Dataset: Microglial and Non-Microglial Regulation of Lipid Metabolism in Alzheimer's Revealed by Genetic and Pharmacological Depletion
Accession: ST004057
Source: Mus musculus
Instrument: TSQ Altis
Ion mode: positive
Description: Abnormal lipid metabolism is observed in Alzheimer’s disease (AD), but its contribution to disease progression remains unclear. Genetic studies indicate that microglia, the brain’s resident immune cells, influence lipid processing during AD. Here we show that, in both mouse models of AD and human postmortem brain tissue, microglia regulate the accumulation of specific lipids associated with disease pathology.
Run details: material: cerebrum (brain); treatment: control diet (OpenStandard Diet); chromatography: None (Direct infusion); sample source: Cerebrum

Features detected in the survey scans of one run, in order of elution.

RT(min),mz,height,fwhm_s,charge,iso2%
0.68,685.8,6.0e5,10,-,-
0.70,505.2,3.7e6,38,-,-
0.70,734.5,3.4e6,22,-,-
0.70,549.2,3.2e6,38,-,-
0.70,940.2,3.4e5,13,-,-
0.72,760.6,6.1e6,8,1,-
0.72,674.4,4.5e6,4,-,-
0.75,711.2,8.7e5,9,-,-
0.77,625.1,4.3e5,5,-,-
0.77,865.9,3.2e5,8,-,-
0.77,991.9,3.2e5,8,-,-
0.80,985.4,3.1e5,258,-,-
0.82,843.1,3.4e5,4,-,-
0.82,871.1,3.4e5,9,-,-
0.82,605.8,3.1e5,6,-,-
0.83,850.9,6.3e5,8,-,-
0.83,610.8,5.1e5,7,-,-
0.83,860.7,4.3e5,5,-,-
0.83,857.0,4.0e5,7,-,-
0.83,977.5,3.4e5,34,-,-
0.83,975.7,3.2e5,260,-,-
0.87,672.8,5.7e5,11,-,-
0.87,620.9,3.9e5,12,-,-
0.87,626.7,3.6e5,7,-,-
0.87,869.3,3.6e5,253,-,-
0.87,918.9,3.5e5,9,-,-
0.89,648.8,3.9e5,11,-,-
0.89,690.2,3.9e5,7,-,-
0.89,930.2,3.2e5,12,-,-
0.89,906.1,3.1e5,11,-,-
0.90,717.2,5.2e5,13,-,-
0.90,845.9,3.9e5,6,-,-
0.90,855.3,3.8e5,250,-,-
0.90,668.0,3.6e5,7,-,-
0.90,912.1,3.2e5,9,-,-
0.92,970.6,4.1e5,257,-,-
0.94,621.7,3.9e5,6,-,-
0.94,838.9,3.8e5,249,-,-
0.94,905.2,3.7e5,10,-,-
0.94,978.9,3.4e5,255,-,-
0.94,880.1,3.2e5,265,-,-
0.95,753.0,4.5e5,7,-,-
0.95,874.8,4.0e5,262,-,-
0.95,933.3,3.5e5,281,-,-
0.95,940.5,3.3e5,10,-,-
0.97,712.5,2.1e6,4,1,-
0.97,661.3,9.6e5,270,-,-
0.97,687.7,8.2e5,250,-,-
0.97,936.2,6.5e5,246,1,-
0.97,831.3,5.7e5,250,-,-
0.97,935.5,5.5e5,261,-,-
0.97,678.7,5.2e5,250,-,-
0.97,868.5,4.2e5,258,-,-
0.97,931.6,3.8e5,8,-,-
0.97,909.2,3.7e5,255,1,-
0.97,698.9,3.5e5,10,-,-
0.97,908.1,3.5e5,262,-,-
0.97,901.2,3.4e5,258,-,-
0.99,674.4,2.8e6,246,1,-
0.99,659.3,9.1e5,250,-,-
0.99,560.3,8.7e5,5,-,-
0.99,705.0,8.0e5,246,-,-
0.99,892.9,6.0e5,246,-,-
0.99,912.6,4.1e5,273,-,-
0.99,874.3,4.0e5,256,-,-
0.99,889.4,3.8e5,258,1,-
0.99,938.3,3.5e5,257,-,-
0.99,971.0,3.4e5,259,-,-
0.99,920.6,3.3e5,245,-,-
1.00,747.7,1.1e6,250,-,-
1.00,846.5,4.9e5,268,-,-
1.00,732.0,4.9e5,244,-,-
1.00,946.1,3.9e5,254,-,-
1.00,885.9,3.4e5,255,-,-
1.00,956.0,3.3e5,270,-,-
5.02,897.8,4.7e5,282,-,-
5.02,826.1,4.0e5,268,-,-
5.02,998.8,3.8e5,249,-,-
5.02,891.4,3.7e5,247,-,-
5.02,951.6,3.5e5,289,-,-
5.02,997.2,3.2e5,300,-,-
5.04,863.6,4.3e5,250,-,-
5.04,937.8,4.0e5,269,-,-
5.04,866.4,3.9e5,268,-,-
5.04,932.1,3.6e5,20,-,-
5.04,896.8,3.6e5,248,-,-
5.04,923.3,3.4e5,266,-,-
5.04,948.7,3.1e5,262,1,-
5.05,654.1,7.6e5,246,-,-
5.05,672.3,7.0e5,297,-,-
5.05,700.8,5.6e5,261,-,-
5.05,854.8,4.7e5,6,-,-
5.05,880.6,4.6e5,256,-,-
5.05,904.3,3.8e5,256,-,-
5.05,954.8,3.8e5,45,-,-
5.05,919.2,3.5e5,279,-,-
5.05,966.0,3.2e5,281,-,-
5.05,978.4,3.1e5,269,-,-
5.06,691.1,8.0e5,251,-,-
5.06,729.0,7.6e5,249,1,-
5.06,861.2,4.1e5,258,-,-
5.06,887.3,3.9e5,269,-,-
5.06,913.1,3.8e5,263,-,-
5.06,950.8,3.1e5,255,-,-
5.06,940.2,3.1e5,246,-,-
5.08,876.2,4.1e5,258,-,-
5.08,859.7,3.8e5,15,-,-
5.08,884.5,3.5e5,253,-,-
5.08,980.7,3.4e5,275,1,-
5.09,649.9,5.0e5,252,-,-
5.09,968.4,3.4e5,42,-,-
5.10,727.3,5.2e5,5,-,-
5.10,900.2,4.7e5,14,-,-
5.10,864.2,4.5e5,263,-,-
5.10,871.9,4.2e5,265,-,-
5.10,863.4,3.8e5,6,-,-
5.10,911.3,3.4e5,274,-,-
5.10,882.1,3.2e5,252,-,-
5.12,706.1,3.6e5,5,-,-
5.13,663.2,7.2e5,258,-,-
5.13,824.4,4.0e5,6,-,-
5.13,720.1,4.0e5,252,-,-
5.13,895.4,3.7e5,256,-,-
5.13,912.2,3.5e5,7,-,-
5.14,848.9,4.6e5,6,-,-
5.14,941.6,3.5e5,13,-,-
5.14,873.1,3.3e5,8,-,-
5.16,844.3,4.6e5,257,-,-
5.16,843.1,4.3e5,9,-,-
5.16,703.7,3.9e5,7,-,-
5.16,880.5,3.9e5,20,-,-
5.16,982.3,3.2e5,6,-,-
5.17,839.8,5.7e5,9,-,-
5.17,855.3,4.1e5,6,-,-
5.17,884.9,4.1e5,281,-,-
5.17,961.7,4.0e5,264,-,-
5.17,952.7,3.8e5,45,-,-
5.17,858.0,3.8e5,6,-,-
5.17,942.6,3.8e5,13,-,-
5.17,890.9,3.2e5,19,-,-
5.18,710.3,8.9e5,252,-,-
5.18,647.7,7.2e5,18,-,-
5.18,920.7,4.2e5,37,-,-
5.18,894.0,4.0e5,260,-,-
5.18,992.7,3.9e5,21,-,-
5.18,924.1,3.9e5,20,-,-
5.18,958.4,3.7e5,265,-,-
5.18,995.8,3.7e5,297,-,-
5.18,891.6,3.6e5,10,-,-
5.18,979.8,3.6e5,21,-,-
5.18,919.9,3.5e5,16,-,-
5.18,884.0,3.5e5,21,-,-
5.18,932.7,3.4e5,13,-,-
5.20,666.9,6.4e5,12,-,-
5.20,689.8,5.4e5,10,-,-
5.20,871.1,3.3e5,23,-,-
5.21,645.1,9.7e5,6,-,-
5.21,851.8,4.2e5,11,-,-
5.21,856.4,4.2e5,269,-,-
5.21,845.2,4.1e5,10,-,-
5.21,963.9,3.7e5,275,-,-
5.21,923.2,3.6e5,10,-,-
5.22,893.6,4.6e5,34,-,-
5.22,870.6,4.6e5,26,-,-
5.22,873.5,4.5e5,290,-,-
5.22,875.5,4.5e5,26,-,-
5.22,903.9,3.8e5,5,-,-
5.22,970.1,3.8e5,14,-,-
5.22,886.4,3.5e5,272,-,-
5.22,922.2,3.4e5,270,-,-
5.22,978.7,3.3e5,5,-,-
5.22,889.3,3.3e5,11,-,-
5.22,726.8,3.2e5,6,-,-
5.22,976.4,3.1e5,15,-,-
5.22,902.0,3.1e5,7,-,-
5.24,677.4,6.7e5,9,-,-
5.24,662.6,4.8e5,6,-,-
5.24,908.6,3.7e5,312,-,-
5.24,896.3,3.4e5,26,-,-
5.25,635.1,1.0e6,3,-,-
5.25,633.6,8.9e5,6,-,-
5.25,750.8,5.6e5,8,-,-
5.25,895.0,3.6e5,17,-,-
5.25,957.2,3.2e5,6,-,-
5.26,778.0,6.7e5,6,-,-
5.26,707.9,5.5e5,18,-,-
5.26,918.2,3.3e5,263,-,-
5.28,624.5,7.2e5,6,-,-
5.28,829.3,4.5e5,5,-,-
5.28,955.6,3.6e5,38,-,-
5.29,667.7,5.0e5,8,-,-
5.30,856.0,3.8e5,14,-,-
5.30,908.3,3.5e5,4,-,-
5.30,944.6,3.3e5,16,-,-
5.30,926.9,3.1e5,15,-,-
5.32,721.0,5.2e5,10,-,-
5.32,993.5,3.1e5,16,-,-
5.33,677.0,4.9e5,5,-,-
5.34,718.0,4.3e5,4,-,-
5.34,884.5,3.2e5,12,-,-
